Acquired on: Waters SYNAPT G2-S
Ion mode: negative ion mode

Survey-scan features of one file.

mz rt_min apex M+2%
657.320 9.67 6.2e2 -
909.493 9.67 5.4e2 -
293.205 9.69 3.3e3 -
699.335 9.69 1.8e3 -
735.330 9.69 1.2e3 -
793.530 9.69 1.0e3 -
791.356 9.69 9.9e2 -
821.365 9.70 1.1e3 -
905.494 9.70 7.0e2 -
687.334 9.70 6.4e2 -
381.231 9.73 3.4e3 -
951.536 9.73 1.6e3 -
737.384 9.73 1.6e3 -
464.277 9.73 1.1e3 -
640.345 9.73 6.6e2 -
921.494 9.73 6.5e2 -
891.460 9.75 1.3e3 -
751.328 9.75 1.0e3 -
711.334 9.75 1.0e3 -
867.456 9.75 7.9e2 -
812.423 9.75 7.0e2 -
783.263 9.75 4.1e2 -
493.292 9.77 2.4e3 -
594.302 9.77 1.6e3 -
859.420 9.77 9.6e2 -
634.299 9.77 7.9e2 -
849.471 9.77 5.5e2 -
425.256 9.78 2.0e3 -
676.344 9.78 1.2e3 -
937.487 9.78 1.2e3 -
865.504 9.78 1.2e3 -
953.484 9.78 1.1e3 -
835.532 9.78 6.8e2 -
769.496 9.78 6.5e2 -
768.362 9.78 4.8e2 -
951.468 9.78 4.8e2 -
632.317 9.80 2.9e3 -
859.531 9.80 1.5e3 -
947.516 9.80 1.3e3 -
891.486 9.80 8.9e2 -
